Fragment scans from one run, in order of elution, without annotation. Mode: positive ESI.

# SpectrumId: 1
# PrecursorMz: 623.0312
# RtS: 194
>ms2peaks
260.0876 ... 20
269.9373 ... 27
287.9507 ... 19
289.9430 ... 22
393.9702 ... 49
395.9651 ... 22
413.9757 ... 46
415.9743 ... 21
455.9874 ... 25
475.9929 ... 30
477.9879 ... 49
540.0056 ... 94
558.0186 ... 25
623.0305 ... 100

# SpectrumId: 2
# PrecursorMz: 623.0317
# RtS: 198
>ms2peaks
269.9386 ... 16
292.9246 ... 16
311.9482 ... 15
331.9484 ... 18
351.9576 ... 39
353.9527 ... 16
393.9687 ... 34
413.9791 ... 22
416.9719 ... 16
475.9928 ... 36
477.9882 ... 25
540.0056 ... 56
558.0131 ... 30
623.0314 ... 100

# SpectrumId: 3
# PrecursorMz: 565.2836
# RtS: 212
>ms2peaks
136.0734 ... 3
198.1157 ... 3
200.1410 ... 3
206.1003 ... 3
229.1566 ... 12
246.0944 ... 6
247.1114 ... 8
279.1376 ... 4
345.2038 ... 4
348.1719 ... 3
445.2066 ... 4
565.2816 ... 100

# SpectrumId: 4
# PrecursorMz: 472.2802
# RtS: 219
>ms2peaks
132.0773 ... 11
137.0578 ... 29
197.1290 ... 12
206.1174 ... 76
213.1658 ... 11
215.1400 ... 11
229.1539 ... 18
242.1488 ... 11
243.1364 ... 13
250.1449 ... 19
261.1436 ... 14
307.2046 ... 11
455.2504 ... 23
472.2788 ... 100

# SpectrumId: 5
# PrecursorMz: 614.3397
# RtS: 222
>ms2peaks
114.0902 ... 22
132.1024 ... 17
173.0988 ... 18
185.0856 ... 12
200.1406 ... 18
215.1019 ... 15
229.1509 ... 35
263.1367 ... 23
273.1802 ... 23
285.1499 ... 15
309.1871 ... 12
458.2288 ... 12
612.3052 ... 18
614.3403 ... 100

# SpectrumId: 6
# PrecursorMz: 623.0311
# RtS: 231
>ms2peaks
247.9332 ... 17
331.9549 ... 35
333.9503 ... 21
343.1648 ... 24
393.9733 ... 17
413.9812 ... 25
415.9730 ... 17
416.9633 ... 17
455.9833 ... 28
457.9838 ... 18
475.9917 ... 52
540.0037 ... 74
558.0168 ... 40
623.0323 ... 100

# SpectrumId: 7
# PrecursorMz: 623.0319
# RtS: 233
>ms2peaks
229.1523 ... 14
248.9195 ... 16
287.1913 ... 17
331.9504 ... 29
343.1655 ... 27
351.9576 ... 15
393.9750 ... 25
413.9836 ... 15
455.9861 ... 26
475.9924 ... 31
477.9872 ... 20
540.0042 ... 100
558.0123 ... 29
623.0295 ... 74

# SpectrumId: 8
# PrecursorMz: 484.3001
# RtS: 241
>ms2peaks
95.0595 ... 9
110.0709 ... 20
120.0814 ... 8
156.0767 ... 14
180.1017 ... 7
227.0177 ... 8
245.1865 ... 8
274.1752 ... 9
303.1712 ... 19
345.1528 ... 8
353.2057 ... 8
438.2939 ... 15
439.3044 ... 8
484.3011 ... 100

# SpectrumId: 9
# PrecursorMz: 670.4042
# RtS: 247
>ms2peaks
143.1160 ... 6
147.0431 ... 25
159.0804 ... 7
187.0761 ... 7
188.1640 ... 10
201.1184 ... 6
205.0863 ... 68
206.0882 ... 12
262.1422 ... 17
263.1475 ... 6
333.2168 ... 16
448.3100 ... 7
537.2953 ... 6
670.4037 ... 100

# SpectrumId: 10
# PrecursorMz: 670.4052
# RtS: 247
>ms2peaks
147.0450 ... 27
187.0751 ... 27
188.0798 ... 5
188.1646 ... 12
189.1719 ... 6
205.0864 ... 85
206.0893 ... 14
262.1437 ... 28
276.1603 ... 5
333.2177 ... 17
334.2230 ... 5
448.3187 ... 8
537.2953 ... 8
670.4061 ... 100

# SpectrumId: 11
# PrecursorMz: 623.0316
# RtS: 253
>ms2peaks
267.9425 ... 25
289.9433 ... 34
331.9522 ... 27
351.9515 ... 24
393.9709 ... 60
413.9824 ... 28
415.9713 ... 19
455.9852 ... 26
475.9945 ... 37
477.9873 ... 47
540.0027 ... 92
541.0143 ... 22
558.0139 ... 59
623.0291 ... 100

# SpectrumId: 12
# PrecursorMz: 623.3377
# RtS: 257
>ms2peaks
357.1421 ... 15
373.1756 ... 100
374.1792 ... 35
406.2115 ... 13
464.2173 ... 18
465.2253 ... 22
466.2321 ... 19
496.2458 ... 24
497.2496 ... 33
540.0057 ... 27
589.2996 ... 44
590.3049 ... 13
591.3164 ... 19
621.3286 ... 90

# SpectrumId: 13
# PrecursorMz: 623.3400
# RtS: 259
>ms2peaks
299.1382 ... 15
343.1657 ... 16
357.1418 ... 13
373.1756 ... 100
374.1797 ... 38
464.2148 ... 27
465.2257 ... 20
466.2337 ... 27
496.2419 ... 13
497.2509 ... 27
540.0020 ... 22
589.2993 ... 30
591.3174 ... 34
621.3273 ... 59

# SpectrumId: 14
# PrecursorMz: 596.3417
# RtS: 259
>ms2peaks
271.1443 ... 4
285.1599 ... 7
343.1666 ... 62
344.1733 ... 100
345.1755 ... 51
346.1776 ... 8
468.2485 ... 6
469.2536 ... 5
592.3201 ... 3
593.3328 ... 81
594.3366 ... 58

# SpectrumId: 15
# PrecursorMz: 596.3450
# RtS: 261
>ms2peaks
285.1608 ... 6
343.1659 ... 58
344.1727 ... 100
345.1762 ... 59
346.1796 ... 12
468.2461 ... 5
469.2529 ... 5
470.2645 ... 8
592.3204 ... 4
593.3309 ... 77
594.3349 ... 47
596.3502 ... 7

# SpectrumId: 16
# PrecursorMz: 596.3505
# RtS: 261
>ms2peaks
166.0863 ... 3
285.1598 ... 6
343.1664 ... 54
344.1723 ... 100
345.1771 ... 66
346.1805 ... 14
468.2443 ... 5
469.2525 ... 4
470.2642 ... 16
471.2673 ... 5
592.3226 ... 3
593.3298 ... 52
594.3343 ... 30
596.3516 ... 10

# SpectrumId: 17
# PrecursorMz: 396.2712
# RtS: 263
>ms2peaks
144.0798 ... 9
209.0878 ... 3
379.2994 ... 11
381.3063 ... 9
396.2715 ... 100

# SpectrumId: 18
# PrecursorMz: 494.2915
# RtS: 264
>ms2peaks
173.1260 ... 5
180.1039 ... 7
303.1686 ... 9
344.1723 ... 4
357.1424 ... 7
396.3265 ... 51
397.3264 ... 19
414.3357 ... 100
415.3403 ... 19
416.3444 ... 8
477.2852 ... 6
491.3281 ... 8
492.3314 ... 5
494.2925 ... 81

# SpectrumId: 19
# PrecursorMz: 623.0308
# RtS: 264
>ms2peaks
301.1522 ... 20
373.1751 ... 42
393.9677 ... 37
413.9742 ... 20
455.9861 ... 22
466.2294 ... 30
467.2349 ... 19
475.9962 ... 30
477.9880 ... 35
540.0035 ... 59
558.0135 ... 23
591.3151 ... 30
621.3259 ... 21
623.0354 ... 100

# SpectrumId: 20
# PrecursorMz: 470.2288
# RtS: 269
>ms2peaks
161.0930 ... 7
166.0887 ... 6
180.1008 ... 12
181.1192 ... 8
267.1133 ... 6
285.1229 ... 8
303.1682 ... 6
317.1491 ... 7
343.1646 ... 14
345.1445 ... 100
346.1482 ... 18
413.2950 ... 7
449.2989 ... 8
470.2286 ... 30

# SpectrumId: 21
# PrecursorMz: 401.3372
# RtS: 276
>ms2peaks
109.1020 ... 8
147.1227 ... 6
166.0849 ... 6
175.1553 ... 8
343.1685 ... 9
348.2884 ... 10
349.2883 ... 5
366.3025 ... 12
383.3235 ... 6
385.3139 ... 7
401.3370 ... 100

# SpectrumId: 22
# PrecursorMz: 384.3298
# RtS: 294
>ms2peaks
348.2902 ... 11
365.3163 ... 100
366.3198 ... 28
367.3236 ... 4

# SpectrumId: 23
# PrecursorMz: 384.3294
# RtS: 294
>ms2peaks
113.0925 ... 3
343.1644 ... 4
348.2897 ... 16
349.2923 ... 7
365.3166 ... 100
366.3189 ... 26
367.3220 ... 4
384.3254 ... 4

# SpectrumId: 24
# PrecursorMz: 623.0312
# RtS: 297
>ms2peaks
192.1015 ... 30
208.0961 ... 45
209.1002 ... 19
210.1101 ... 36
333.1792 ... 87
393.9674 ... 22
413.9782 ... 26
415.9832 ... 19
455.9889 ... 30
475.9938 ... 25
477.9904 ... 22
540.0013 ... 51
558.0160 ... 47
623.0322 ... 100

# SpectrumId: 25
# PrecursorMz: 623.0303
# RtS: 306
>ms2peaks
266.9239 ... 23
287.9480 ... 26
289.9397 ... 25
331.9568 ... 27
351.9542 ... 26
393.9652 ... 30
415.9664 ... 37
455.9845 ... 23
475.9932 ... 39
476.9927 ... 23
477.9885 ... 50
540.0034 ... 95
558.0165 ... 59
623.0290 ... 100

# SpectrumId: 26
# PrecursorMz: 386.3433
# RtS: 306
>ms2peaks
121.1007 ... 5
241.2001 ... 3
301.1602 ... 3
332.2869 ... 4
350.3031 ... 21
351.3072 ... 10
366.3040 ... 7
367.3305 ... 100
368.3356 ... 23
369.3346 ... 6
386.3443 ... 17

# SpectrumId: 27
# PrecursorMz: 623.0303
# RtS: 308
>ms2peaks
271.1364 ... 18
290.0043 ... 19
331.9559 ... 29
349.9623 ... 20
393.9739 ... 33
413.9804 ... 19
415.9709 ... 23
455.9835 ... 31
475.9910 ... 23
477.9897 ... 31
540.0056 ... 50
558.0125 ... 19
621.2901 ... 52
623.0309 ... 100

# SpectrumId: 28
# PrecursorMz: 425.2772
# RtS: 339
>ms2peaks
119.0880 ... 5
123.1150 ... 10
285.2421 ... 8
403.1774 ... 9
407.3271 ... 10
425.2766 ... 100

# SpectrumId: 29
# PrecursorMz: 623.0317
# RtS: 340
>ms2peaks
245.9323 ... 21
311.9485 ... 29
331.9521 ... 26
350.9414 ... 21
373.9650 ... 23
393.9687 ... 39
413.9755 ... 36
415.9644 ... 41
455.9893 ... 24
475.9947 ... 51
477.9839 ... 49
540.0037 ... 100
558.0156 ... 24
623.0308 ... 97

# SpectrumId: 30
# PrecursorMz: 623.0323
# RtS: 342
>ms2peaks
232.9228 ... 19
287.9500 ... 21
289.9466 ... 24
290.9271 ... 19
351.9646 ... 25
393.9690 ... 41
413.9839 ... 18
415.9785 ... 22
455.9847 ... 14
475.9892 ... 28
477.9886 ... 48
540.0047 ... 57
558.0226 ... 32
623.0321 ... 100

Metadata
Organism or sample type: Homo sapiens
MS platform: maXis
Study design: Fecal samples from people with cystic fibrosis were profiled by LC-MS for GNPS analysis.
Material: feces
Clinical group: cystic fibrosis
Dataset: CF Fecal study
Repository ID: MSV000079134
